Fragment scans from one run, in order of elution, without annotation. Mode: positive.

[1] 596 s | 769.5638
strong (>30%): 184.0730
medium (5-30%): 341.3056 627.5366 628.5389 629.5496 185.0773
weak (<5%): 342.3016 330.2806

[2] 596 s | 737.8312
strong (>30%): 184.0727
medium (5-30%): 147.0473 185.0791 737.8268
weak (<5%): 119.0871 186.0764 124.9997 235.1039

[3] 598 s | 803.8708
strong (>30%): 184.0733 146.9827
medium (5-30%): 623.5049 621.4926 147.0452 803.8682 747.4763 745.4885 601.5220 746.4632 622.4978 121.0270
weak (<5%): 599.4907 185.0793 746.5175 189.0951 748.4823 145.0648

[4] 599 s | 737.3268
strong (>30%): 184.0726
medium (5-30%): 185.0767 737.3248 147.0464 734.5659 120.9650
weak (<5%): 225.0427 165.0557 191.0741 233.1202 151.1150 344.9804 177.1131 189.0907 121.1000 173.1521 282.2770 142.0783

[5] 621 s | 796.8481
strong (>30%): 184.0742
medium (5-30%): 796.8496 191.0752 225.0516 146.9789

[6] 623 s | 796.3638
strong (>30%): 184.0736
medium (5-30%): 147.0477 109.0991 146.9827 168.0560

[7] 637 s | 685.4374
strong (>30%): 685.4380
weak (<5%): 685.3177

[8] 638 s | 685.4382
strong (>30%): 685.4383
weak (<5%): 685.2281 684.2686

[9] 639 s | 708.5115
strong (>30%): 551.3273 495.2693 607.3947 663.4545 552.3324 608.4007 496.2712
medium (5-30%): 439.2010 664.4520 665.4597 553.3375 609.3925 497.2762 639.4951
weak (<5%): 663.3648 383.1463 708.5062 496.2072

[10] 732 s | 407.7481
strong (>30%): 184.0726 163.0142 189.0049 124.9987
medium (5-30%): 174.9889 185.0094 203.0189 170.9947 181.0257 335.1668 225.0408 191.0017 169.0147 142.9990 176.9862 131.0002 140.9844 199.0266

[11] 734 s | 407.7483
strong (>30%): 184.0724 163.0144 335.1676 189.0046 124.9991
medium (5-30%): 333.1521 174.9894 181.0260 185.0098 334.1669 203.0200 86.0952 170.9961 258.0044 336.1679 157.0129 351.1589 191.0034

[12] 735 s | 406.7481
strong (>30%): 335.1659 184.0710 163.0143 333.1502 124.9990
medium (5-30%): 181.0239 334.1656 189.0037 353.1766 86.0958 331.1346 255.9984 351.1617 214.9386 283.1161 174.9908 336.1653 332.1349

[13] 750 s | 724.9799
strong (>30%): 701.9630 703.9584 683.9561
medium (5-30%): 681.9604 711.9564 702.9647 582.0154 685.9413 704.9683 602.0186 713.9560
weak (<5%): 637.9551 724.9840 619.9416 622.0521 684.9554 562.0038

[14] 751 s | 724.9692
strong (>30%): 701.9591 703.9545
medium (5-30%): 683.9479 711.9506 681.9498 582.0057 602.0174 685.9417 702.9641
weak (<5%): 583.0058 713.9551 622.0214 724.9721 663.9481 684.9624 665.9405 704.9735 599.9150

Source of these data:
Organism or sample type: Homo sapiens
Acquired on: maXis
This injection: material: plasma
Project: S aureus infection biomarkers
Tags: GNPS, Metabolomics, plasma, human
Accession: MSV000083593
